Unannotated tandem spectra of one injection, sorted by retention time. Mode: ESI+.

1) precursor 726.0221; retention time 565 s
186.1270  4
244.1631  5
247.1128  4
302.2049  4
684.8389  4
685.4352  100
686.0880  4
686.4385  39
687.4443  17
723.4255  4

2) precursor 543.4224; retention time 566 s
145.8948  15
156.0671  18
183.0625  35
197.0800  31
212.1198  16
240.1242  17
258.1357  22
371.2655  25
482.3837  20
543.4225  100

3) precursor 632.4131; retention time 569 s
209.0807  11
223.0890  10
266.1364  11
290.1316  10
293.1705  35
309.1507  10
520.2933  13
572.3898  27
630.3958  34
632.4133  100

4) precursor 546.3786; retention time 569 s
183.0632  39
185.0771  32
225.0739  21
432.2299  20
434.2511  61
437.2121  32
543.4222  21
544.3646  50
544.4305  40
546.3754  100

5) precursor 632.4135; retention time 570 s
211.0969  13
262.1376  18
290.1338  18
293.1723  18
294.1762  13
308.1440  24
572.3964  26
630.3945  19
630.4636  17
632.4120  100

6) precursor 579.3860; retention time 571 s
280.8651  16
281.3317  14
290.1661  15
341.3197  18
465.2454  20
521.3116  15
577.3737  100
577.4692  18
577.5229  16
579.3859  67

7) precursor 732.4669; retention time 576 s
260.1653  9
306.1696  13
592.5449  9
654.4590  10
672.4559  18
674.4553  10
687.4362  28
688.4504  14
730.4602  10
732.4648  100

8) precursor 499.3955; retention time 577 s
205.0909  12
207.0199  10
209.1075  8
229.0701  9
330.9869  8
334.6935  8
346.7824  9
357.1335  9
397.2309  9
499.3950  100

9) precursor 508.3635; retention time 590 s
102.0679  8
116.0726  7
118.0852  25
119.0817  6
148.9213  5
149.0225  100
149.0523  6
150.0262  11
163.1287  6
505.3234  7

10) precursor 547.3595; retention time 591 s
157.0825  48
158.0826  8
221.0394  8
301.1451  13
302.1368  8
319.1526  8
413.2651  100
414.2684  15
415.2694  9
545.3721  14

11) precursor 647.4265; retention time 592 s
109.0979  14
235.1355  20
260.1606  14
413.2661  20
479.3231  15
538.3356  19
585.4176  22
644.4156  18
645.4445  23
647.4191  100

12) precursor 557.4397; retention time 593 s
88.0545  14
165.1076  15
177.9330  18
191.1080  14
298.1825  15
331.1655  20
391.2780  17
392.2814  20
482.4054  17
557.4400  100

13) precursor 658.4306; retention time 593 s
175.1306  36
206.1396  16
292.1782  16
405.2582  15
456.4358  17
466.3295  18
551.3297  17
600.4432  15
655.4686  19
658.4288  100

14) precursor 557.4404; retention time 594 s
138.0506  21
317.1835  26
446.2451  32
448.2617  19
498.3542  32
500.3688  35
500.4162  20
515.3182  28
550.7393  21
557.4382  100

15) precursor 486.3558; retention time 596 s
88.0732  13
109.1083  15
221.1637  14
226.9543  17
326.1373  17
374.2270  81
375.2393  25
376.2393  16
377.1994  15
486.3592  100

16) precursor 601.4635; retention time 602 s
89.0550  5
96.0905  5
284.8189  5
295.0624  5
421.2535  10
542.4591  6
566.0363  5
597.8913  5
599.4123  6
601.4629  100

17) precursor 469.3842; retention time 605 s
86.0935  8
97.8818  6
103.0581  6
184.9775  7
193.1197  9
198.9662  6
311.0827  8
425.3537  7
466.5279  6
469.3841  100

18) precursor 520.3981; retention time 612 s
190.1199  13
191.1043  21
209.1162  10
232.1339  15
250.1417  100
251.1408  17
278.1356  24
296.1477  22
408.2714  13
520.3975  37

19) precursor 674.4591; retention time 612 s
164.1021  13
239.0909  15
248.1272  11
293.1715  21
294.1325  43
295.1363  20
335.2190  28
391.2771  16
421.2531  17
674.4595  100

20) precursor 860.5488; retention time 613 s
378.1871  12
381.1700  11
416.1667  15
452.7807  12
495.2775  12
774.3455  12
856.5601  12
856.6028  12
858.5451  12
860.5478  100

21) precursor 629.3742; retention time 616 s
86.0956  20
184.8900  18
190.9028  32
383.0051  21
432.2365  46
471.4692  18
500.3557  30
544.3672  20
627.4270  39
629.3737  100

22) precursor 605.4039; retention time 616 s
225.0769  34
308.1449  22
322.1651  20
494.2714  14
495.2674  15
551.3242  21
577.4652  13
602.4410  20
603.4048  18
605.4044  100

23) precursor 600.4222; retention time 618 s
153.0880  29
178.9996  22
207.0612  24
225.0705  27
227.0878  19
376.1715  33
378.1822  21
488.2957  95
490.3144  80
600.4213  100

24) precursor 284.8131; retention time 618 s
146.0597  14
147.0663  9
156.0886  9
174.0556  12
175.0597  48
186.0526  100
187.0563  19
188.0679  39
202.0797  16
216.1008  9

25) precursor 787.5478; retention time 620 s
124.1190  14
227.0679  15
260.1821  16
305.1465  17
308.1438  15
503.3590  14
617.5131  17
714.2988  16
727.5206  24
787.5479  100

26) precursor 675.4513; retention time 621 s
177.1144  27
206.1370  31
264.1762  18
339.0687  16
482.5273  20
507.9723  16
619.3189  16
673.4554  34
673.5197  35
675.4540  100

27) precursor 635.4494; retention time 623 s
157.0858  13
363.1712  12
409.1879  18
503.2981  12
505.3219  13
521.3096  43
523.3233  18
524.3249  20
633.4351  57
635.4514  100

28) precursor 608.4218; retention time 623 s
221.0430  43
225.0443  34
225.0725  54
227.0932  41
383.1673  36
493.2767  32
495.2885  48
605.4030  67
606.4064  54
608.4223  100

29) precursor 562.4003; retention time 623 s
282.2814  25
307.1078  33
310.3089  35
363.1709  100
364.1790  37
419.2317  53
475.2915  35
515.3260  27
559.3827  49
559.5193  27

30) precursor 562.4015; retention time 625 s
251.0436  32
282.2762  45
307.1043  48
310.3120  36
363.1707  100
419.2405  71
420.2332  27
559.3732  44
560.3796  33
560.5244  31

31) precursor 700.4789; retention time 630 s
255.1555  15
258.1460  17
320.1469  29
589.4037  16
640.4497  42
697.4133  17
698.4504  34
698.5287  18
698.9580  18
700.4781  100

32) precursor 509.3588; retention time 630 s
95.9249  8
149.0179  16
346.8058  8
397.2328  29
398.2375  13
453.3685  9
485.3246  8
488.4126  9
507.3414  8
509.3546  100

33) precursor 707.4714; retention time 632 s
234.1678  14
360.2091  14
570.3726  16
646.4594  40
647.4573  17
663.4521  16
664.4462  20
704.4584  21
705.4508  39
707.4739  100

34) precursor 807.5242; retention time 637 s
227.8747  13
239.2364  13
247.8702  13
311.1171  21
385.2185  13
607.4394  19
635.3873  13
803.5818  15
805.5173  30
807.5197  100

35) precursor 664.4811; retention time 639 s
254.2545  41
380.2165  47
510.5612  69
523.4672  100
524.4726  57
552.3234  51
552.3539  47
553.3356  46
661.4985  47
662.4985  42

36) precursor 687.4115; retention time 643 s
189.1451  10
342.9655  11
516.8480  10
519.3729  10
549.4841  48
549.5694  11
550.4847  12
617.5057  16
685.4363  41
687.4089  100

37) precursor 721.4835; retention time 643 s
124.0143  15
230.1355  16
267.0822  19
268.0856  17
341.1582  20
577.5109  31
578.5158  21
659.4481  17
719.4725  36
721.4850  100

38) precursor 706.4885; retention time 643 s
225.0790  40
277.1382  42
358.2411  42
534.3427  53
551.3234  47
595.3955  50
646.4601  73
663.4587  42
704.4636  91
706.4843  100

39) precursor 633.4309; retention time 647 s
87.0441  13
185.8896  13
226.9502  20
233.1281  13
336.1780  14
521.3094  26
522.3091  30
631.3964  14
631.5515  17
633.4338  100

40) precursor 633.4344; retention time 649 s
106.9511  7
179.1095  7
190.9082  7
241.0722  8
409.1829  10
432.4733  7
521.3106  29
522.3118  12
631.4024  9
633.4352  100

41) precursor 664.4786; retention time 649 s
278.1355  16
492.3299  11
510.5574  16
511.5671  10
523.4715  13
550.3644  13
552.3552  54
553.3588  11
662.4973  89
664.4798  100

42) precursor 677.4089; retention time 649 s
82.9485  17
193.0558  18
325.2078  16
371.1748  16
391.2553  23
409.2697  27
496.2569  27
539.4459  16
586.7747  18
677.4061  100

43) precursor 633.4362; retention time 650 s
153.0574  6
223.0586  7
365.2126  8
409.1846  21
458.3037  6
521.3099  32
522.3114  10
630.4628  7
631.4037  9
633.4354  100

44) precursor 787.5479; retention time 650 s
87.0429  28
261.1648  22
305.1463  23
618.5117  28
705.5396  28
727.5227  23
731.5337  27
785.5033  29
786.0134  25
787.5464  100

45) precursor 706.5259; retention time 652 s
226.9515  12
482.2731  22
483.2725  19
594.3929  21
664.4531  13
702.5200  30
703.5137  41
704.4979  11
704.9684  14
706.5250  100

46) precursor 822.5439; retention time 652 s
281.1025  45
283.1163  55
284.1148  32
323.1114  40
761.5212  44
763.5260  32
819.5291  52
819.5976  33
820.5515  85
822.5460  100

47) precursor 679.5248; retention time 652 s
195.0204  16
265.1923  16
287.1104  21
335.2021  29
353.2067  19
391.2607  22
465.3320  46
521.3848  18
677.4118  100
679.5191  17

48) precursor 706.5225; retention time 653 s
316.1084  15
482.2715  39
594.3955  27
595.4077  14
635.4570  15
702.4160  11
702.5170  40
703.5089  39
704.4555  18
706.5246  100

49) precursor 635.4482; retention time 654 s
409.1830  5
411.2009  3
467.2623  3
521.3099  18
522.3065  3
523.3233  17
524.3308  3
579.3835  4
633.4312  47
635.4483  100

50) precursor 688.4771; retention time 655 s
133.1060  28
239.2388  16
549.4832  49
550.4838  20
576.3459  42
577.3392  19
685.4404  44
686.4313  17
686.4698  46
688.4719  100

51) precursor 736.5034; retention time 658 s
120.9655  19
195.1014  22
196.1014  19
239.0904  37
281.1019  19
597.4917  23
733.4912  93
733.9853  22
734.5068  63
736.5019  100

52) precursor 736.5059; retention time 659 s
120.9645  18
193.0844  24
237.0739  25
239.0914  41
257.1006  25
623.3780  33
673.4600  25
733.4858  87
734.5051  97
736.5038  100

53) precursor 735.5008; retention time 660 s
211.0940  11
239.0922  20
255.0846  9
673.4794  13
675.4661  16
731.5258  18
732.5283  20
733.4856  51
733.9812  18
735.4982  100

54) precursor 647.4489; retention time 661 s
190.1219  22
211.0588  31
286.1390  36
304.1557  37
322.1631  21
350.1570  17
378.2246  13
435.2873  13
535.3272  27
647.4515  100

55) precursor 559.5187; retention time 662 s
86.1049  7
184.8985  7
209.1137  7
226.9514  10
371.1661  7
515.3154  7
536.8641  8
557.1958  7
557.4505  8
559.5214  100

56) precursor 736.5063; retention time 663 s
191.0679  24
237.0693  26
239.0898  61
240.0883  23
279.0845  32
647.4215  28
648.4315  33
733.4927  56
734.4979  71
736.5035  100

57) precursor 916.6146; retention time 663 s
131.0321  16
163.9068  12
179.1178  12
258.1786  17
357.2510  14
532.3827  15
854.5974  14
912.6265  23
914.5875  13
916.6140  100

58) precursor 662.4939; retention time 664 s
345.2078  15
477.3090  16
550.3646  27
551.3679  15
591.5007  15
602.4451  14
607.4138  16
659.5855  16
660.4764  16
662.4925  100

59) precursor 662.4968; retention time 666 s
165.0946  7
420.3074  6
421.3060  6
438.2495  7
510.5966  7
511.5604  9
523.4664  9
550.3697  25
551.3701  12
662.4968  100

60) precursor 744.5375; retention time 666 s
87.0428  8
115.0766  9
205.0853  9
615.4965  12
632.4119  11
645.3757  9
666.5191  11
689.5118  9
742.5258  15
744.5386  100

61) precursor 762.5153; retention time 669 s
157.1216  39
200.1287  16
233.1800  26
235.1586  17
257.1675  14
287.6838  15
354.7311  16
759.5753  15
760.5041  24
762.5162  100

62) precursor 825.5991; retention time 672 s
216.9144  30
226.9478  35
334.1619  42
391.2708  30
477.3165  34
478.3166  43
651.2165  40
821.5499  28
823.5225  33
825.6022  100

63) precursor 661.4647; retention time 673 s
124.0702  8
236.1252  8
239.2391  8
308.1411  11
477.3134  30
510.5629  9
523.4785  11
549.3441  12
603.4401  9
661.4623  100

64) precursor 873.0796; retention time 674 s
200.1209  54
203.1265  31
206.1495  27
229.1387  47
243.1488  28
258.1590  61
316.2077  32
870.5385  31
871.0937  65
873.0787  100

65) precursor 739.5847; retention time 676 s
120.9675  33
164.0088  34
193.1542  22
262.1425  24
288.1262  19
306.1360  21
308.1479  100
324.1432  20
597.4923  20
682.5053  19

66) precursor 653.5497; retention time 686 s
190.1224  18
226.9484  26
236.1280  17
262.1071  30
264.1223  100
265.1202  32
266.1324  17
280.1190  21
432.2348  26
544.3633  50

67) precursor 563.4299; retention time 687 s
90.9744  15
158.9634  11
282.2746  25
337.1614  10
451.3087  17
452.3137  15
560.3757  15
560.5188  14
561.3297  37
563.4283  100

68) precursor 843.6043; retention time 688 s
210.0608  19
374.7485  22
399.2266  19
592.3707  20
646.9658  19
690.4454  17
761.6066  23
783.5852  23
784.5827  21
843.6030  100

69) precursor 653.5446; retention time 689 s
181.1235  17
191.1314  14
225.0756  20
264.1206  100
265.1270  25
282.1320  25
283.1356  31
432.2352  14
544.3577  36
546.3721  19

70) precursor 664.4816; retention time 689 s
226.9494  9
261.1760  8
510.5649  22
510.6181  8
523.4666  14
549.3314  7
661.4652  100
661.5681  8
662.4705  58
664.4846  42

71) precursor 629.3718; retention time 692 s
80.9526  7
206.1368  7
217.9258  6
239.1187  10
341.6866  7
354.7964  7
492.4060  7
517.1479  6
561.3224  7
629.3738  100

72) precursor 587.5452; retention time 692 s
167.0798  13
211.0290  14
216.9233  14
244.9454  18
263.1652  19
286.1836  15
357.1443  14
375.2395  15
424.0143  14
587.5460  100

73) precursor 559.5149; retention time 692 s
90.9770  11
135.0028  13
158.9650  20
169.0436  13
217.0229  12
226.9515  28
449.2842  32
515.8739  12
557.4348  19
559.5158  100

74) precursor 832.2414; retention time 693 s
149.0421  21
239.0934  27
299.0606  25
301.0719  18
355.0685  100
356.0685  21
359.0242  30
429.0878  22
830.5702  25
830.6403  19

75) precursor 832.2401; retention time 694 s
149.0421  26
221.0821  18
226.0434  18
239.0934  45
281.0554  24
299.0595  65
355.0690  100
356.0707  39
357.0636  56
429.0872  28

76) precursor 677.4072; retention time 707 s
134.9839  20
163.1142  17
209.0783  22
223.1481  16
269.2498  15
498.3701  15
517.2878  15
675.4703  35
675.5786  15
677.4059  100

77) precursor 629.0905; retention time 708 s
233.1708  21
266.1825  13
291.2095  14
384.6552  13
530.3693  32
530.4179  14
550.4147  15
586.4379  100
587.4348  36
627.3177  16

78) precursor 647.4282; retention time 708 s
193.1142  10
194.1266  9
368.2862  11
608.3535  10
608.4186  100
609.4218  51
610.4261  19
644.4264  12
645.4790  10
647.4232  56

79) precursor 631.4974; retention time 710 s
362.1913  11
418.2524  12
419.2599  11
474.3164  100
475.3253  29
530.3777  69
530.4237  15
531.3843  20
586.4405  51
587.4489  13

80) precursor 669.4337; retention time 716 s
226.9492  41
293.1429  12
299.9828  11
362.9417  14
393.0992  12
427.7924  11
586.4376  14
654.1571  13
667.4004  11
669.4372  100

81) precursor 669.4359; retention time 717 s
57.0051  13
164.0180  13
175.0326  15
226.9508  24
328.9386  15
474.3064  26
495.4009  12
499.4889  14
566.0359  13
669.4399  100

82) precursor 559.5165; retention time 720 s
90.9780  16
162.0486  14
226.9486  19
310.9870  14
318.1763  16
457.2550  13
470.4287  13
499.3611  14
515.3215  38
559.5137  100

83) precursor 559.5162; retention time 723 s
87.0444  15
151.8099  16
162.0488  13
176.0656  14
226.9509  20
272.8934  14
296.1980  14
319.0389  14
557.4830  18
559.5149  100

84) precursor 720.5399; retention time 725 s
75.1012  10
117.0930  13
176.0639  14
226.9458  21
436.2753  12
497.2763  15
564.4501  11
608.4183  16
609.4222  23
720.5470  100

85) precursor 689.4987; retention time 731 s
148.0178  13
216.9246  13
226.9509  19
252.9908  12
280.2660  15
305.1500  12
465.2454  13
577.3704  30
578.3802  15
689.4965  100

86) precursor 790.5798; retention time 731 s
90.9810  15
133.0856  13
149.1009  13
226.9514  26
317.9604  13
352.8967  16
378.8612  13
495.3098  13
786.5348  15
790.5823  100

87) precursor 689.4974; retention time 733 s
90.9791  6
226.9526  11
352.8012  7
465.2483  13
550.4904  7
577.3678  8
578.3735  10
686.4395  8
687.4524  6
689.4969  100

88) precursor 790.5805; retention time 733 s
165.9158  13
226.9461  11
322.2072  11
345.2022  12
352.8962  13
423.2749  11
618.4241  13
678.4449  16
735.4872  15
790.5782  100

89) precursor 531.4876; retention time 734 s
158.9669  49
176.0620  18
190.9057  14
226.9536  30
329.2502  18
359.2035  15
493.3521  17
529.4175  29
529.4572  15
531.4871  100

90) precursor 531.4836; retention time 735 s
122.9168  13
169.8743  15
226.9524  24
228.8442  12
329.1986  16
445.8405  14
487.3328  13
529.4076  19
529.8241  13
531.4852  100

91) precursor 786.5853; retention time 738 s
213.0147  17
267.1176  19
298.0271  18
480.7373  17
555.4072  19
618.4420  19
672.4866  17
765.6517  17
784.5662  27
786.5795  100

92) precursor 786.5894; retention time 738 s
113.1299  12
216.9219  12
279.0873  11
348.1796  11
430.9387  13
465.2843  12
618.4342  19
678.4134  11
784.5691  29
786.5825  100

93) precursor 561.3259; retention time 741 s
132.9895  13
162.0187  11
184.0710  12
270.9794  11
330.1166  11
364.2170  12
515.3273  12
559.3823  100
559.5192  62
561.3260  66

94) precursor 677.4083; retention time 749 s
167.0726  16
199.0720  16
265.1952  14
310.3498  15
322.9677  14
438.9469  16
551.3311  18
619.9120  14
675.5504  16
677.4047  100

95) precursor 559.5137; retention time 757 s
139.0738  14
197.0750  13
218.9171  14
226.9457  24
273.0450  16
502.4888  15
515.3147  14
543.4230  14
557.4954  24
559.5092  100

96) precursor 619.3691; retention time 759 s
158.9630  14
176.0684  23
180.0474  18
188.0979  15
365.9602  16
616.5897  28
617.1328  21
617.3991  14
617.4709  39
619.3616  100

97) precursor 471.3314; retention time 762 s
80.9513  15
120.9878  15
135.0056  14
176.0624  23
182.1962  15
210.0610  18
227.2424  15
283.2066  15
427.2567  16
471.3298  100

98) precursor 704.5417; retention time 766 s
226.9499  52
286.1371  43
304.1535  57
305.1585  33
322.1679  44
434.2915  47
462.2845  57
463.2838  29
591.3824  39
704.5355  100

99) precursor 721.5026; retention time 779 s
226.9513  7
283.2685  7
295.9134  6
495.2707  11
537.3826  8
552.3318  9
607.3886  6
685.4342  100
685.5139  13
718.5627  8

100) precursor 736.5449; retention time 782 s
101.0986  42
174.9550  47
226.9502  57
258.9144  42
495.2705  58
537.3862  58
551.3279  69
552.3240  100
733.5431  43
734.4649  76

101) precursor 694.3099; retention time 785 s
439.1010  23
495.1357  22
551.1811  100
551.3473  23
552.1689  23
607.2301  34
608.2271  21
663.2751  35
664.2826  23
691.2676  24

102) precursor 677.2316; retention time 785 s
439.0918  11
495.1345  71
496.1403  12
551.1818  100
552.1841  20
607.2304  98
608.2338  28
663.2784  61
664.2823  10
677.2267  11

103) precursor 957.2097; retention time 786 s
139.1420  8
158.9310  24
226.9096  100
289.0089  9
294.8847  14
352.8910  11
411.8433  9
685.2969  11
686.3157  14
687.3163  8

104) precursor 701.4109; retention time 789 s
158.9618  25
226.9494  100
269.9920  15
271.8669  12
298.0317  14
312.0369  16
363.9287  15
698.9398  15
699.4791  18
701.4105  26

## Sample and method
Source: Staphylococcus aureus
MS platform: maXis
Preparation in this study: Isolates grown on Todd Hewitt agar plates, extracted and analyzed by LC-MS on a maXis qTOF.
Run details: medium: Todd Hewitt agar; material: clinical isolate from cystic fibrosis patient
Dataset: CF Strains Todd Hewitt Agar
